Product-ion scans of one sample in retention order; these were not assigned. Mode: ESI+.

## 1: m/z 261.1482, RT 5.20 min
160.0554 16
160.0453 16
160.0295 11
159.0312 11
158.9905 40
141.0054 25
140.0031 22
119.0847 14
99.9788 38
98.9752 100

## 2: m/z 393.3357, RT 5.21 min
393.3320 47
348.3286 6
281.1644 19
280.1643 12
169.0393 9
168.0353 15
167.0323 9
151.0276 63
150.0256 100
149.0237 98

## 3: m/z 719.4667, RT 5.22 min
719.4579 100
702.5211 26
702.4718 26
702.4371 56
616.4074 27
604.5342 77
441.2939 43
329.1582 22
219.1705 62
184.0727 47

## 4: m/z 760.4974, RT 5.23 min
760.5021 60
575.4985 100
184.0731 67

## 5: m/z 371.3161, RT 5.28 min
356.2212 17
354.3703 40
354.3487 23
353.3182 17
268.9734 27
166.9507 32
129.0524 98
111.0440 58
88.1151 20
59.0632 100

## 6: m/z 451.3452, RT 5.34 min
434.3396 32
433.4321 14
433.3837 19
419.3615 14
409.3165 9
391.3102 97
352.3678 25
60.0851 16
60.0660 29
59.0635 100

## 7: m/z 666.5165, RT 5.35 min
666.5178 24
621.3445 66
608.4650 100
590.4520 5
184.0733 4

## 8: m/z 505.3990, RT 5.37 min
505.3965 100
115.1236 2
115.0872 2
59.0637 29

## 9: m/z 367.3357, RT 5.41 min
367.3398 58
350.3589 6
332.3479 5
322.3070 9
301.1406 5
149.1349 5
135.1168 4
89.1162 31
88.1132 100
81.0721 5

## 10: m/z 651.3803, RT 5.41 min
651.3777 100
595.3202 35
539.2709 7
539.2479 6
309.1853 10
253.1261 13
251.1002 6
231.0771 8
215.1421 8
159.0800 14

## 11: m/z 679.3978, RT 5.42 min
621.3434 5
185.0756 20
184.0735 100
59.0630 8

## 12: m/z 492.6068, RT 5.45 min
447.3501 13
429.3679 5
264.2699 13
102.1286 100

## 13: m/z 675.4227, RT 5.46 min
675.4234 100
658.5071 1
657.5456 2
657.5219 1
266.2746 1
184.0737 12

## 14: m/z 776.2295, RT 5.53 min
776.2324 100
741.2009 10
503.1044 11
445.1190 14
429.0907 12
371.1017 29
355.0717 21
341.0190 7
297.0803 4
281.0500 9

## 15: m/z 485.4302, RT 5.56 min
485.4315 100
467.3693 2
99.0523 1
59.0843 1
59.0635 16

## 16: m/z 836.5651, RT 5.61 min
778.5363 29
695.5037 10
651.5333 100
650.5256 4

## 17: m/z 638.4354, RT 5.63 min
638.4298 89
621.3086 100
565.2500 16
509.1844 20
453.1222 6
335.1782 4
88.1130 15

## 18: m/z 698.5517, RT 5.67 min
698.5497 70
680.5425 100
653.4384 4
572.4769 4
536.5027 6
518.4922 39
500.4815 10
262.2536 26

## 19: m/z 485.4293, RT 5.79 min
485.4271 100
468.4037 21
468.3570 9
450.4324 2
313.2864 2
59.0632 36

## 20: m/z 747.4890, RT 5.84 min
747.4995 100
730.5623 26
621.4850 17
576.5222 13
576.4912 13
340.2969 11
309.3021 15
308.2912 13
185.0771 13
184.0732 83

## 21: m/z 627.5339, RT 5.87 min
627.5326 100
625.5361 1
609.4655 6
497.4117 12
420.3856 2
395.3182 1
341.3045 13
269.2256 1
267.2691 1
203.1797 1

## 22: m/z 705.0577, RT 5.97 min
686.5667 6
185.0762 30
184.0733 100
125.0004 7

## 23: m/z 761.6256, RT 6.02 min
703.5754 100
620.5315 14
604.5369 5
576.5064 30
185.0772 10
184.0740 79

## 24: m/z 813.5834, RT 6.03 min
628.5366 100
627.5343 26
342.3094 10
341.3059 11

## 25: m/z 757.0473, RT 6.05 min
603.5311 5
185.0767 4
184.0737 100

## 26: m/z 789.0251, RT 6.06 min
647.5010 4
604.5359 47
603.5310 100

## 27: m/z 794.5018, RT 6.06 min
777.5411 21
735.4326 11
707.5339 23
653.5459 42
651.5293 90
604.5400 12
603.5311 100
577.5132 19
192.0241 12
184.0735 39

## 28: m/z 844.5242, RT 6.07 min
844.5233 100
826.6721 25
785.4403 6
763.4492 6
664.6158 9
659.5883 67
653.5431 15
627.5296 10
603.5380 7
184.0732 29

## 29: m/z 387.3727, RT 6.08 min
370.3553 100
369.3493 19
147.1170 5

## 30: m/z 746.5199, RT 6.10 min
728.5218 8
687.4221 22
605.4954 36
561.5228 8
385.2728 93
362.2458 40
339.2897 100
310.2766 16
185.0775 12
184.0742 46

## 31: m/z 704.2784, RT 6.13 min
185.0754 14
184.0731 100

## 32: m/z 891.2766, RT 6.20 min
891.2739 11
874.5830 36
873.5782 5
833.5913 7
706.5814 100
705.5776 32
614.5564 67
613.5522 29

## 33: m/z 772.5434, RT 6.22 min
772.5413 100
631.5063 5
629.5399 2
587.5399 5
506.2878 2
434.2674 3
388.2609 7
385.2740 15
339.2894 42
336.2896 8

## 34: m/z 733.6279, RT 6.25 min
731.2178 16
185.0758 43
184.0733 100
125.0005 8

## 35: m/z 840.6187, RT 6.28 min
782.5677 68
760.6289 5
699.5333 76
655.5640 100
654.5497 4
563.5344 4
184.0731 6

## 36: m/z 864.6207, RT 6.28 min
806.5684 100
679.5643 23
184.0733 9

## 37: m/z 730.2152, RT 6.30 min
712.5782 16
711.5895 4
589.5119 5
550.5181 5
532.5046 5
310.3102 8
308.2952 12
185.0773 8
184.0733 100

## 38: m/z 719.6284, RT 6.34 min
701.5864 6
578.5186 22
186.0784 13
185.0765 34
184.0734 100

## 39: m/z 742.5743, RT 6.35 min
742.5635 100
724.5728 4
627.5359 7
601.5079 30
600.5108 4
599.5010 2
562.5142 2
544.5058 1
314.2791 1
184.0734 15

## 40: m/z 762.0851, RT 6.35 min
621.5474 4
582.5551 5
577.5126 21
187.0831 4
186.0779 22
185.0766 28
184.0737 100
125.0023 4

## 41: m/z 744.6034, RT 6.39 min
726.5905 8
629.5425 5
603.5322 99
601.5104 5
582.5414 100
564.5301 72
546.5210 4
313.2719 4
184.0740 27

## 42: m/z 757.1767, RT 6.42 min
755.5498 17
755.5264 26
754.5339 21
739.6070 13
739.5813 18
738.5616 13
732.5394 13
603.5256 14
262.2544 12
184.0738 100

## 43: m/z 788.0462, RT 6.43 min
603.5318 100
184.0735 11

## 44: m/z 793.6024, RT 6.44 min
652.5286 33
651.5278 6
650.5191 6
608.5599 100
607.5559 31
606.5531 38
605.5511 5

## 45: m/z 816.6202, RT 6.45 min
758.5687 99
675.5336 20
631.5650 100
184.0737 12

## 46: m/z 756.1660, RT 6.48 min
753.5782 10
738.5918 96
697.4760 6
696.4608 6
601.5163 8
576.5341 40
558.5279 23
262.2486 14
185.0752 8
184.0726 100

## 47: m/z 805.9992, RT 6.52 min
785.5861 5
747.5737 100
747.4873 7
746.5665 12
690.6478 5
623.4925 8
622.4807 5
606.5517 33
605.5467 7
184.0733 90

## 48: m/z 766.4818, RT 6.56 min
625.5178 100
339.2898 18

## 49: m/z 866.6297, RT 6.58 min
808.5794 61
681.5793 100
184.0738 5

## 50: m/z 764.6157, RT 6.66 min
764.6098 100
747.5995 2
721.4704 2
706.5305 6
623.5016 25
579.5306 6
184.0733 14

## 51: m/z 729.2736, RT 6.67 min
711.5942 100
710.5922 54
567.5527 12
566.5509 8
549.5414 43
548.5386 32
531.5301 10
530.5281 6
265.2720 13
264.2679 44

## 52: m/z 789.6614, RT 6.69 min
731.6000 56
605.5481 6
604.5375 100
603.5329 9
184.0728 17

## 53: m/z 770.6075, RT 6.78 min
770.6042 91
762.5999 4
761.5849 6
752.6036 100
629.5394 7
590.5503 39
572.5392 32
560.5407 5
262.2547 14
184.0740 9

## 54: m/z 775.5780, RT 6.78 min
757.5370 6
634.5327 49
509.2810 7
508.2799 6
391.2817 31
390.2759 48
386.2773 100
385.2741 79
340.2926 7
339.2889 12

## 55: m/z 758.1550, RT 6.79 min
185.0769 5
184.0727 100

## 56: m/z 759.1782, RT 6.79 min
757.5505 5
756.5584 12
735.5825 5
734.5628 7
339.2938 4
185.0754 13
184.0718 100
124.9988 5

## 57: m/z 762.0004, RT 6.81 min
759.1609 12
185.0754 37
184.9622 5
184.0728 100
125.0002 10
86.0978 4

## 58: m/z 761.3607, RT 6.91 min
759.1565 13
185.0751 33
184.0727 100
124.9998 8

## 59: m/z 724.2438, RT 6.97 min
583.5133 59
484.2763 15
388.2657 10
364.2690 14
364.2606 27
364.2500 14
361.2742 100
339.2899 12
330.2778 12
203.1825 14

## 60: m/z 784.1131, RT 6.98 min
766.6003 6
765.6226 8
724.4937 13
601.4981 4
600.5016 11
586.5486 5
578.5388 5
185.0753 5
184.0737 100

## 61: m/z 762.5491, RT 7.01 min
760.1524 8
186.0782 18
185.0767 40
184.0739 100

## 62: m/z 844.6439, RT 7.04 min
786.6000 31
659.5967 100
184.0737 4

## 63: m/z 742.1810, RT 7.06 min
724.6082 100
601.5264 7
580.5670 5
562.5526 40
550.5616 7
544.5399 12
278.2852 6
264.2691 20

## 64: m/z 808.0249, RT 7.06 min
789.6407 100
749.5117 4
645.5974 6
627.5895 41
626.5936 4
609.5803 15
263.2560 12
262.2526 16
184.0737 5

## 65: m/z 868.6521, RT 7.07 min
810.6004 100
683.5952 66
184.0733 9

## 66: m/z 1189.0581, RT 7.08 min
1189.0576 10
1183.7185 30
1183.3805 100
1177.7090 8
1173.2574 10
1120.6930 11
1120.3541 36
1087.3318 9
1050.1884 7
937.1080 7

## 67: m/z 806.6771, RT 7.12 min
788.6383 100
644.5966 9
626.5862 49
608.5763 15
262.2537 18

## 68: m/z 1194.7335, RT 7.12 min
1189.3988 7
1189.0511 15
1183.7152 35
1183.3815 100
1177.7086 9
1139.3604 5
1120.6968 9
1120.3571 26
1087.3375 7
289.1503 5

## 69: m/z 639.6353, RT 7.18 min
639.6345 100
622.4097 6
622.3156 11
621.5972 7
552.5538 4
552.5223 5
534.5253 16
282.2828 5
264.2704 9
88.1140 33

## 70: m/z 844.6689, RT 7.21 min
786.5999 19
659.5972 100

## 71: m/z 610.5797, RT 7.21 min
610.5769 42
592.5629 100
575.4877 9
574.5514 35
562.5518 9
282.2782 4
264.2668 39
252.2668 10

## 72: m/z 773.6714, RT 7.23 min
755.6196 100
611.5762 6
593.5679 45
592.5641 9
577.5718 5
575.5573 37
574.5535 8
563.5575 7
265.2719 9
264.2682 12

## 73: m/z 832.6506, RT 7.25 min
832.6416 68
814.6550 17
774.5953 100
652.6000 8
647.5952 7
184.0735 13

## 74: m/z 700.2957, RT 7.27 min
559.4851 43
390.2818 100
388.2666 52
339.2809 14
337.2782 19
313.2764 25
311.2579 51

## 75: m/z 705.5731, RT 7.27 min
564.5397 100
563.5349 13
366.2653 13
365.2657 13
364.2625 8
342.2999 15
341.2959 30
340.2923 32
339.2903 13
314.2756 8

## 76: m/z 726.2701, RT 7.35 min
587.5387 10
585.5233 50
462.2903 24
390.2891 6
390.2713 13
388.2528 31
339.2934 100
337.2855 8
337.2680 10
303.2643 7

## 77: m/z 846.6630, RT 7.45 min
846.6566 29
788.6140 100
661.6099 14
184.0736 11

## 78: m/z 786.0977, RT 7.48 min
768.6348 43
767.6436 7
606.5819 13
588.5688 11
184.0735 100

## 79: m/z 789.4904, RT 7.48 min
787.1006 22
525.3715 5
185.0755 37
184.9621 5
184.0732 100
125.0002 9

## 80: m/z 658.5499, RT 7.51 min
641.5415 5
641.5162 26
623.5108 41
623.4719 6
385.2758 12
313.2758 100
311.2400 10
293.2229 7
269.2172 6
213.1624 6

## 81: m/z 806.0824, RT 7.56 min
787.5783 7
747.6061 9
665.5893 7
664.5741 30
414.3082 63
413.2995 41
393.3156 7
393.2936 13
392.2926 23
184.0735 100

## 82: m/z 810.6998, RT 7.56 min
792.6599 100
751.5234 13
648.6198 8
630.6083 37
629.6044 13
628.5995 6
627.5297 9
612.5971 12
265.2719 7
264.2675 8

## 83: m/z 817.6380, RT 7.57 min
817.6456 100
800.6594 60
638.6057 67
620.5962 29
184.0732 8

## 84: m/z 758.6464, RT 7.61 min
758.6435 64
596.5959 100
578.5858 58
284.2940 5
184.0727 6

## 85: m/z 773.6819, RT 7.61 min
755.6389 10
632.5682 83
631.5653 7
184.0737 100

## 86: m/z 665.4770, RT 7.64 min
647.6125 17
609.3919 100
608.3943 22
553.3346 67
552.3305 36
497.2701 60
496.2649 45
495.2659 8
441.2115 14
440.2065 13

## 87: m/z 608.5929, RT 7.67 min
590.5893 100
552.3318 35
495.2660 6
440.2145 12
383.1322 5
264.2661 25
252.2686 9
250.2575 9

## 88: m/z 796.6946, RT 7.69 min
778.6536 100
655.5652 6
634.6074 9
616.6021 44
598.5900 15
264.2683 18

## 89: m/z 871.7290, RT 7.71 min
871.7241 47
813.6852 100
788.6142 8
686.6122 19
184.0734 14

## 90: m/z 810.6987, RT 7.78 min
792.6703 100
648.6277 34
630.6163 67
612.6070 14
264.2689 22

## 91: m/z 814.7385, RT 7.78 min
812.0888 15
796.6764 27
185.0760 39
184.0737 100
125.0010 7

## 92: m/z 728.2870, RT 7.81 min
587.5588 10
587.5330 39
390.2782 67
339.2897 100
337.2698 6
308.2942 6
265.2491 7

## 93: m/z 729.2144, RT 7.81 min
727.2552 15
589.5671 20
588.5425 23
587.5270 14
462.2957 24
392.2991 15
391.2859 20
390.2631 14
340.2936 35
339.2867 100

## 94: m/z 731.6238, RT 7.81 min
713.5670 16
590.5570 87
463.3018 16
462.2980 13
393.2962 86
392.2925 89
340.2932 96
339.2892 100
308.3028 11
307.3000 10

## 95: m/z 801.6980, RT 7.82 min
783.6525 100
621.5980 34
620.5953 6
603.5892 28
602.5843 5
591.5904 5
265.2714 5
264.2687 9
184.0729 13

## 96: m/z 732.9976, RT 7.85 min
714.5665 7
592.5717 7
591.5640 100
394.2958 35
393.2955 52
392.2907 30
341.2948 65
340.2926 99
339.2879 65
308.3016 6

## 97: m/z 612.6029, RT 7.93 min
612.6028 87
595.5307 9
577.5176 100
339.2892 55
313.2732 52
264.2678 36

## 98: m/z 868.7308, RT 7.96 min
868.7308 100
810.6792 7
792.6707 25
648.6277 2
630.6155 10
612.6063 3
264.2678 2
59.0635 2

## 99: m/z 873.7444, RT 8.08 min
815.6967 100
688.6296 52
687.6257 5
184.0735 15

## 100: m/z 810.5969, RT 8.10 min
792.6664 100
648.6261 9
630.6153 51
612.6050 15
264.2689 5
262.2534 15

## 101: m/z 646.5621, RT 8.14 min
629.5504 21
628.6007 100
611.5413 8
610.5913 9
361.2713 5
342.3081 7
341.3051 7
287.2367 7
264.2679 21
262.2517 16

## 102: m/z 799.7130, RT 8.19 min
781.6724 100
637.6298 6
619.6201 38
618.6156 7
601.6074 12
265.2723 9
264.2690 13

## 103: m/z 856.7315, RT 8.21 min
856.7252 100
838.6960 42
798.6696 4
780.6676 14
694.6653 3
676.6514 10
675.6428 4
659.5944 8
658.6367 8
618.6142 6

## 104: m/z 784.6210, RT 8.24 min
784.6146 100
766.6489 33
728.5517 12
643.5972 6
604.5997 10
586.5969 3
395.3503 12
390.2746 9
339.2878 8
264.2677 5

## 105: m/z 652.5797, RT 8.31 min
635.5619 6
634.6352 100
617.5484 75
616.6316 6
355.3199 5
353.3040 27
339.2893 26
266.2756 6
265.2713 18
264.2685 14

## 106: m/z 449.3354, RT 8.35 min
449.3392 100
368.3412 30
59.0635 88

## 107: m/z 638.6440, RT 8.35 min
638.6467 74
621.3113 40
620.6311 75
603.5387 100
354.3750 8
341.3017 27
339.2857 30
337.2723 31
284.2956 10
266.2854 7

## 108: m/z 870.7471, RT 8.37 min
870.7404 100
867.9684 2
812.6947 13
794.6829 40
650.6384 3
632.6318 18
614.6197 4
264.2677 4
184.0738 4
59.0639 4

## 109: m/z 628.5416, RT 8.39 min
628.5453 100
551.4959 9
523.4713 31
411.3441 2
383.3109 26
355.2849 52
239.2312 3

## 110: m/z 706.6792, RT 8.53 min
689.5673 19
601.5150 69
573.4816 84
435.3446 66
409.3293 100
407.3144 56
263.2352 5
184.0731 7

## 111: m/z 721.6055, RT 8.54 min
721.6018 100
606.5469 5
184.0726 2
59.0630 13

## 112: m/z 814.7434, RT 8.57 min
796.6924 6
652.6570 100
634.6467 48
284.2952 5
184.0736 6

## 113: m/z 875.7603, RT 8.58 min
817.7103 22
690.6456 100
689.6410 10
184.0727 4

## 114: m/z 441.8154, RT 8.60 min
441.8097 38
379.2827 7
321.2110 100
163.0115 7
125.0031 6

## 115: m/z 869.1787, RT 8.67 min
869.1733 76
867.6570 91
866.6542 100
845.6780 83
844.6763 91
833.6005 13
809.5891 56
685.5953 38
684.5934 14
184.0732 76

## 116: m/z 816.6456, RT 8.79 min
675.6254 100
185.0760 6
184.0734 49

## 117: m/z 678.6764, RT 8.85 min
678.6862 59
661.6078 9
660.6583 100
643.5788 7
642.6475 11
264.2706 19

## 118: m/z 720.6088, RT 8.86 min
720.6069 100
605.5477 18
601.5172 20
579.5316 4
423.3481 14
421.3316 14
340.2918 3
313.2743 3
283.2840 3
282.2837 4

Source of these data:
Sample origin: Mus musculus
Time: 24 weeks of age
Treatment: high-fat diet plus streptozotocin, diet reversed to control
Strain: C57BL/6
Material: sciatic nerve
Study: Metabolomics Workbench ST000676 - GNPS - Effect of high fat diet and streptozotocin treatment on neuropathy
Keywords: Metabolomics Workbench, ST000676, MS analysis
